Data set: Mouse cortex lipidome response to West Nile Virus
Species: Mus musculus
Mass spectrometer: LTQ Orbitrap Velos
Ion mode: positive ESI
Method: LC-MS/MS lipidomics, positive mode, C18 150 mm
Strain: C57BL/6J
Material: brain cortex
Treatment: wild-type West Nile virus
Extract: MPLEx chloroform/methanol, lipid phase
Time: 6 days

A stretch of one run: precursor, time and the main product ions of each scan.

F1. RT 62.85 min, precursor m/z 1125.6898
strong (>30%): 475.4530
medium (5-30%): 1068.9327 543.1453 523.4328 517.4590 503.2501
weak (<5%): 539.2107

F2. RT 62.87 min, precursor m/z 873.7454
strong (>30%): 185.0764 184.0728
medium (5-30%): 186.0773
weak (<5%): 187.0803 124.9995

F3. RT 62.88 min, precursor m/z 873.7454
strong (>30%): 466.3852 184.0691
medium (5-30%): 855.8452 854.8448 843.4034 837.8448 615.4482 607.6619 506.8205 185.1214

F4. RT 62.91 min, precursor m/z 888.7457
strong (>30%): 812.6404
medium (5-30%): 870.5699 851.6555 850.8807 846.4282 843.7954 803.3401 765.7039 708.7625 595.0238

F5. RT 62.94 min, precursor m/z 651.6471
strong (>30%): 633.6711
medium (5-30%): 621.7278 577.5577 341.2536 283.2800 266.3247 189.0807
weak (<5%): 269.1671 239.0626 185.1224

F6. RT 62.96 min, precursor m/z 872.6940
strong (>30%): 185.0393 183.9931
medium (5-30%): 854.9327 506.2056 466.4144 429.4728 186.0877
weak (<5%): 812.7047 740.7177 705.6975

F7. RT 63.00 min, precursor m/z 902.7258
strong (>30%): 860.1063 844.6171 843.9105 815.6223 814.5127 629.7322 557.3865 545.4125 387.7125 228.2094

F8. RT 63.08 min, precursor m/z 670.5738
strong (>30%): 527.8865 495.8331 409.1298 408.4270 397.4265 379.0246 286.2739 268.2607 264.2670 92.8770

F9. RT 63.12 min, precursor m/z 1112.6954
strong (>30%): 1067.6875
medium (5-30%): 1097.7225 1082.7268 1032.9655 971.7831 957.8073 752.7307 536.1389 506.3611 502.5110

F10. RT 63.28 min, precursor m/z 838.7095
strong (>30%): 655.6181 291.2861 290.2830 184.0727
medium (5-30%): 779.6126 658.6343 654.6141 292.2904 207.9971 146.9806

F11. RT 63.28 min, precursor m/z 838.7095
strong (>30%): 838.7023 779.6118 658.7784
medium (5-30%): 778.7725 676.7988 657.8577
weak (<5%): 751.6383 675.7041 674.8713 656.7334

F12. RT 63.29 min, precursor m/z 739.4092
strong (>30%): 722.2734 365.3682
medium (5-30%): 730.8986 721.3296 641.8032 347.2931 339.9634
weak (<5%): 696.5463 483.4298 427.3797

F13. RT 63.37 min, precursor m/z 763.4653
strong (>30%): 407.4147 183.9995
medium (5-30%): 746.5100 745.8718 744.6311 665.6200 321.9562 185.0228
weak (<5%): 634.5305 307.3401

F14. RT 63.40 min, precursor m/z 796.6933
strong (>30%): 265.2713 264.2680
medium (5-30%): 634.6393 618.6443 616.6302 283.2818 282.2784 266.2745 253.2713 252.2679

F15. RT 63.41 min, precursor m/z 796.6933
strong (>30%): 634.6891 616.6646 615.6935
medium (5-30%): 633.6962 618.7003 617.6858 614.6854 266.2269 265.1991 264.2355

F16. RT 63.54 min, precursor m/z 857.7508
strong (>30%): 184.0729
medium (5-30%): 760.5714 752.4552 563.4386 552.9409 248.0547 207.9973 185.0773 146.9819 104.9920

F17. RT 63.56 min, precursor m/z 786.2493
strong (>30%): 784.0947 767.8225 520.2727 517.4736 449.4817 404.1924
medium (5-30%): 703.5229 525.7078 347.3359

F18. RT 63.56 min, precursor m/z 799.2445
strong (>30%): 618.7159 617.6847 616.6898 266.2217 265.2222
medium (5-30%): 636.6300 635.6935 634.7170 615.6687 264.2274

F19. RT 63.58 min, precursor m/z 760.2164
strong (>30%): 299.0611 184.0729
medium (5-30%): 417.0337 359.0280 355.0696 301.0583 300.0614 281.0505 221.0839 149.0446

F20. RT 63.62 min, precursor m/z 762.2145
strong (>30%): 507.1044 506.0751 505.1051 431.1269 282.9919 281.9850 280.9840 183.9970
medium (5-30%): 433.0387 283.9724

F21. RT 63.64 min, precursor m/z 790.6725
strong (>30%): 772.6213 649.6487 628.6537 614.8141 605.5543 406.2864 313.3633 282.2327
medium (5-30%): 598.6552 184.1934

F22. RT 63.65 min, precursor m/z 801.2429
strong (>30%): 783.5535 764.9683 638.6417 634.7387 633.7599 619.6523 296.0662
medium (5-30%): 782.8624 549.2682 242.1532

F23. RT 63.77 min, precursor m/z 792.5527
strong (>30%): 651.6370 630.8409 612.7345 264.2167
medium (5-30%): 774.7299 654.8515 632.6254 620.7094 614.7672 578.6876

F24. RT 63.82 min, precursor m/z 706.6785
strong (>30%): 184.0730
medium (5-30%): 602.3067 580.3670 454.4021 454.2168 453.2133 416.8304 327.0765 264.2677 159.8548

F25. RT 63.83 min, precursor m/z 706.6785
strong (>30%): 580.3929
medium (5-30%): 688.8561 647.5325 581.3744
weak (<5%): 560.5726 479.5234 454.1747 453.3055

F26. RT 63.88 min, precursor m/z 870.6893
strong (>30%): 184.0133
medium (5-30%): 852.8218

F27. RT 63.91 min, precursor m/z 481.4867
strong (>30%): 427.4385 426.4775
medium (5-30%): 425.4699 407.4815 406.4330
weak (<5%): 409.4984 391.4823 389.4048 388.4503

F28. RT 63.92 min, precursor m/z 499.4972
strong (>30%): 439.3245 427.4432 391.2664 231.2044 115.0074
medium (5-30%): 481.5301 440.1768 424.9852 345.2647 337.2653

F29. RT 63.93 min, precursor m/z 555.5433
strong (>30%): 538.2144 537.4897 525.5607 519.5643 499.2870 495.1512 447.3582 388.3666 203.2306
medium (5-30%): 497.4296

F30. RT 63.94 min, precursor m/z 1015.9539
strong (>30%): 997.9938 708.5858 631.5847 630.5991 629.5624
medium (5-30%): 997.0076 955.9884 749.8177 636.5575 389.2633
